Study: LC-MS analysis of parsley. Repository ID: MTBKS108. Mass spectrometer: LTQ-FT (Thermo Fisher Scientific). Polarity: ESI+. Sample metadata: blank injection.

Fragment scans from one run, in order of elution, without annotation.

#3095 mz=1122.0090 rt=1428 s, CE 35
Peak m/z	INTENSITY
554.139	39
624.268	28
646.157	36
658.954	24
664.124	29
666.181	22
678.203	20
766.175	81
777.916	173
779.211	45
787.433	40
790.808	26
850.125	33
878.148	425
879.097	47
890.176	312
891.166	44
971.149	46
990.121	999
991.207	253
1008.256	44
1057.111	20
1104.559	27

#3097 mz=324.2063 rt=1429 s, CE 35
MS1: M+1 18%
Peak m/z	INTENSITY
212.022	38
268.142	999

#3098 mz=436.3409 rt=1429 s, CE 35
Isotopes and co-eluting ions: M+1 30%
Peak m/z	INTENSITY
260.120	25
278.969	36
377.203	33
391.040	999
417.989	37

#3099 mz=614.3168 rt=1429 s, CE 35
Peak m/z	INTENSITY
525.441	166
534.969	462
541.033	178
567.732	352
569.123	657
569.967	286
573.346	897
578.191	188
578.891	854
586.963	395
591.047	111
595.189	122
596.193	999

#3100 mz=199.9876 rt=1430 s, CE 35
Peak m/z	INTENSITY
97.987	20
112.109	24
158.961	999
182.040	39

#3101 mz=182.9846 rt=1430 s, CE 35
Peak m/z	INTENSITY
141.976	999
165.058	25

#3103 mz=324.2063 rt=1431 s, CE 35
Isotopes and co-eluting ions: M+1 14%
Peak m/z	INTENSITY
212.159	32
268.135	999

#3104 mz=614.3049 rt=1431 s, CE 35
Peak m/z	INTENSITY
485.128	218
534.149	122
544.927	188
549.938	266
552.908	177
555.082	106
568.062	825
572.701	665
589.541	219
595.681	999
596.695	857

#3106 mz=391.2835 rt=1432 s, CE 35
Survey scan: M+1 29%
Peak m/z	INTENSITY
149.048	999
150.107	429
167.020	160
167.998	80
259.210	31
259.890	51
261.291	185
279.173	72
280.159	233
287.043	34
345.988	110
346.857	88
349.791	20
351.027	334
369.810	55
373.753	60
375.226	70

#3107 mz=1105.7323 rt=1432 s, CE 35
Peak m/z	INTENSITY
861.191	999

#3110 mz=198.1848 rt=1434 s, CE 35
Peak m/z	INTENSITY
67.008	177
69.000	463
70.889	86
72.089	180
78.988	307
81.050	524
82.984	999
85.069	69
86.001	264
93.002	435
95.010	407
97.109	821
99.920	324
106.922	631
109.015	131
111.098	358
114.106	386
121.095	613
124.044	53
124.959	189
128.116	231
134.975	120
138.101	87
142.103	137
157.026	280
163.179	134
180.077	170
181.133	124

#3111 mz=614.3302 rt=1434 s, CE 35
Peak m/z	INTENSITY
355.008	315
384.862	150
387.254	109
542.662	164
551.787	144
553.014	320
560.504	136
567.669	807
570.701	165
572.871	999
578.174	589
585.373	142
587.830	107
596.450	588
599.801	128

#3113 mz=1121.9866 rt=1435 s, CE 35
Peak m/z	INTENSITY
566.040	39
666.357	30
678.438	24
746.198	21
766.186	182
768.172	25
778.196	152
779.040	46
790.178	102
870.280	30
878.068	349
879.380	50
890.219	529
890.889	54
899.368	38
969.931	21
971.284	60
990.174	999
991.095	114
1103.558	25

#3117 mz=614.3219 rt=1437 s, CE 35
Peak m/z	INTENSITY
309.319	132
314.289	162
396.074	134
419.981	393
535.947	273
552.665	617
554.797	353
556.951	212
567.971	999
577.915	780
586.847	635
593.893	132
595.814	635
596.647	595
598.747	253
600.641	132

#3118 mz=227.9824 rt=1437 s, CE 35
Peak m/z	INTENSITY
186.881	999
193.040	56
210.104	87

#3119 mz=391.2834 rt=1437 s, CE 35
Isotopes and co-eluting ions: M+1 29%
Peak m/z	INTENSITY
148.972	999
150.057	353
167.030	51
168.110	50
192.097	30
205.913	25
224.220	22
230.188	28
260.035	77
261.199	72
278.865	274
279.820	121
287.882	41
314.305	35
335.309	28
347.156	206
349.112	54
351.000	322
365.048	21
370.296	36
373.891	301
374.938	77
377.158	64
382.789	64

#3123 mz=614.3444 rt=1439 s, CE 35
Peak m/z	INTENSITY
266.835	114
528.206	234
535.889	63
541.977	276
561.388	999
567.445	226
568.672	260
570.038	869
570.936	801
574.043	277
578.468	165
587.368	639
593.955	235
595.755	387
604.628	364

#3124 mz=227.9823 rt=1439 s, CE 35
Peak m/z	INTENSITY
186.963	999
210.004	80
211.937	54

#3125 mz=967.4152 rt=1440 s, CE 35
Peak m/z	INTENSITY
577.837	999
798.028	516
905.767	211
930.944	279
937.725	220
941.533	311
949.724	701

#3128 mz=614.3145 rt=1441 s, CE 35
Peak m/z	INTENSITY
358.188	122
477.805	204
485.976	95
530.708	85
534.909	104
540.886	66
555.554	190
561.219	194
567.893	628
568.859	52
569.559	77
570.226	43
572.726	762
578.018	351
585.202	132
588.612	100
590.900	291
595.852	999
596.938	495
598.866	53
604.582	165

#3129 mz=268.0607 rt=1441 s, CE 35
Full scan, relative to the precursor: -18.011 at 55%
Peak m/z	INTENSITY
211.269	21
212.081	999
226.845	188
249.906	211

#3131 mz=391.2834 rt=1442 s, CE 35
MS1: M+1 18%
Peak m/z	INTENSITY
149.004	999
149.988	356
167.056	147
167.994	101
228.177	21
279.114	181
280.074	111
288.098	42
302.817	47
304.186	27
334.265	22
336.411	43
337.205	21
346.417	141
347.194	41
351.010	131
351.885	42
356.939	41
363.822	24
373.788	142
374.898	110
377.007	26
378.897	38
380.104	42
383.340	78

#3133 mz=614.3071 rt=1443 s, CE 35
Peak m/z	INTENSITY
404.156	257
467.869	141
484.080	343
557.676	190
570.147	69
572.906	400
577.604	93
590.202	350
591.263	602
595.974	999
596.815	144
599.945	79
602.363	711

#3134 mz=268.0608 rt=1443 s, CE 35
Peak m/z	INTENSITY
212.149	999
222.099	45
223.033	23
227.015	155
250.120	203
252.192	59
253.169	61

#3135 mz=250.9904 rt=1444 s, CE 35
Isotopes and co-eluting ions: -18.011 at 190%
Peak m/z	INTENSITY
117.155	106
135.965	43
137.001	48
151.094	23
162.916	23
173.226	39
175.062	165
177.012	20
180.166	96
181.130	22
190.935	31
195.109	25
204.125	26
204.899	50
207.214	34
208.915	454
209.893	490
222.968	42
226.749	129
227.820	111
232.960	999
233.790	46
234.911	118
236.107	34

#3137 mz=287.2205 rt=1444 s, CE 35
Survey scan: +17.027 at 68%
Peak m/z	INTENSITY
98.952	63
123.104	78
124.923	263
129.089	72
147.951	65
149.129	94
160.869	75
163.210	57
175.043	76
188.986	76
199.167	161
209.061	56
214.137	80
223.104	380
224.963	200
227.277	89
230.881	97
245.022	61
246.016	275
246.989	62
251.192	68
253.244	81
256.809	133
263.939	120
269.245	999
270.207	151
271.025	405
279.332	121

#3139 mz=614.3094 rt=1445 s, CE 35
Peak m/z	INTENSITY
486.552	232
538.234	814
551.661	458
567.708	193
572.915	540
579.360	556
595.574	215
596.878	999
598.620	896
599.875	381

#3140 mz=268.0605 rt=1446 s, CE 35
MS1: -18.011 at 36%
Peak m/z	INTENSITY
184.160	40
212.063	999
226.862	306
244.856	50
249.885	417
252.134	98

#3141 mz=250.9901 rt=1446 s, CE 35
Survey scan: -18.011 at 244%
Peak m/z	INTENSITY
98.877	29
117.086	164
123.894	27
136.084	74
137.025	92
173.118	45
174.023	39
174.829	220
180.043	65
181.152	22
195.246	61
204.883	64
208.905	463
210.006	531
215.011	26
218.106	28
223.261	50
226.831	111
227.817	116
232.921	999
233.810	36
234.848	163
236.090	22

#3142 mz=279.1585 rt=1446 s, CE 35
Peak m/z	INTENSITY
149.066	396
167.018	219
204.897	999
222.803	26
232.857	23
237.859	879
261.052	281

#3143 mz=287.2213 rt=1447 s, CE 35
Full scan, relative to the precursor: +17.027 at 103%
Peak m/z	INTENSITY
101.076	58
109.103	88
153.958	83
157.003	61
161.094	53
163.024	89
175.088	55
183.100	101
188.922	98
193.123	42
199.092	205
204.063	43
215.025	48
223.070	189
225.001	426
229.242	83
246.079	408
248.820	43
251.107	71
252.771	89
259.284	239
263.807	54
266.154	38
269.186	999
269.965	118
270.971	363
272.164	133
273.083	112

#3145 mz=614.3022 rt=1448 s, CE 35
Peak m/z	INTENSITY
336.121	572
526.062	223
529.036	211
533.197	288
567.367	224
573.223	338
577.751	133
579.056	351
595.869	999
596.473	233
598.055	291

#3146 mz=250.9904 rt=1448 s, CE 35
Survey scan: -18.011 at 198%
Peak m/z	INTENSITY
107.061	46
114.892	31
118.036	28
130.998	21
136.125	138
137.047	60
148.984	24
173.012	125
174.993	328
175.840	24
177.177	23
180.234	101
181.174	33
191.084	41
193.022	78
195.020	84
208.937	416
209.922	553
215.159	41
223.161	59
226.912	141
227.893	149
232.955	999
235.017	209

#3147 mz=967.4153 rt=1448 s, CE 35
Peak m/z	INTENSITY
852.560	76
948.745	999
962.460	260

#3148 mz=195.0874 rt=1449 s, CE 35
Peak m/z	INTENSITY
88.996	95
109.952	25
132.987	103
138.046	999
139.164	20
151.022	51
153.982	24
163.159	29
176.958	423
178.913	29

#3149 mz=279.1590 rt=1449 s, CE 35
Peak m/z	INTENSITY
94.882	24
148.916	373
153.158	25
167.044	336
201.012	73
204.835	999
222.838	26
233.276	27
235.206	27
237.753	820
250.173	27
251.042	21
260.987	242

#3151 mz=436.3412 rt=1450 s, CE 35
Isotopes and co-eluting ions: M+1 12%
Peak m/z	INTENSITY
149.041	52
260.102	22
278.842	23
391.025	999
394.985	36
407.703	23
417.763	52

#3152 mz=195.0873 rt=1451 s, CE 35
Peak m/z	INTENSITY
89.048	109
109.969	47
133.075	164
138.088	999
151.083	69
176.995	349

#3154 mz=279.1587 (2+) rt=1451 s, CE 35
Peak m/z	INTENSITY
149.066	379
167.067	350
201.149	96
204.844	999
233.022	37
235.135	29
236.332	20
237.115	100
237.917	837
243.110	31
250.906	22
251.722	22
255.628	116
258.295	28
260.761	283
261.364	111
263.285	31
283.312	27

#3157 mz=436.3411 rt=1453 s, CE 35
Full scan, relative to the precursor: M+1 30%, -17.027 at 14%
Peak m/z	INTENSITY
149.102	89
391.218	999
393.008	22
394.870	88
416.209	69
418.276	45
419.055	33

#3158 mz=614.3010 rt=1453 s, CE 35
Peak m/z	INTENSITY
500.166	146
525.706	263
527.653	878
532.523	997
533.416	146
542.917	146
567.607	222
569.104	332
571.761	673
576.118	662
586.043	268
595.720	999
605.055	612

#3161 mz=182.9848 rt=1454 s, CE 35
Peak m/z	INTENSITY
141.893	999
165.023	28

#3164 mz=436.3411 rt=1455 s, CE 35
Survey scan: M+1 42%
Peak m/z	INTENSITY
148.947	43
390.973	999
394.412	35
427.349	21

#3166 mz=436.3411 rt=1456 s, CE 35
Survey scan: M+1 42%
Peak m/z	INTENSITY
149.058	64
166.957	22
277.183	24
279.187	36
280.018	21
374.173	53
391.873	999
395.956	268
397.777	78
408.723	61
409.714	25
411.221	35
416.436	43
419.014	243
420.224	33
428.135	34

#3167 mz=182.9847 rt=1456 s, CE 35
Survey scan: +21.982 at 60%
Peak m/z	INTENSITY
141.879	999
165.008	22

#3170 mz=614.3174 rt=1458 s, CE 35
Peak m/z	INTENSITY
525.023	507
553.059	680
557.872	425
567.958	999
568.794	375
572.788	176
576.018	184
577.368	103
586.365	413
596.533	264
598.760	235

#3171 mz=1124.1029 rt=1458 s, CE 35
Peak m/z	INTENSITY
548.333	628
767.155	287
775.128	999
880.354	845
891.965	498
992.449	278
1073.386	539
1078.299	481
1105.668	339

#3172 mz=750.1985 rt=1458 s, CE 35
Peak m/z	INTENSITY
670.051	131
673.840	176
703.301	161
708.944	149
714.864	267
715.633	62
722.881	115
731.622	140
732.719	999

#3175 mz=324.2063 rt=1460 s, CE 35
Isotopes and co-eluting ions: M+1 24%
Peak m/z	INTENSITY
212.145	31
268.162	999

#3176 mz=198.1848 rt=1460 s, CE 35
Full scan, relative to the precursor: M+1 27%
Peak m/z	INTENSITY
67.011	133
69.043	564
71.022	125
72.064	118
78.975	302
81.031	518
83.014	948
84.958	95
86.033	191
93.046	453
95.043	420
97.014	999
99.994	356
107.064	648
109.092	156
111.079	385
114.071	274
121.004	492
125.054	256
128.027	300
135.076	97
139.095	119
142.153	114
155.990	106
156.872	446
163.049	151
180.074	363
181.193	54

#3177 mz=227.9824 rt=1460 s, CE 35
Peak m/z	INTENSITY
186.887	999
204.791	29
211.005	78
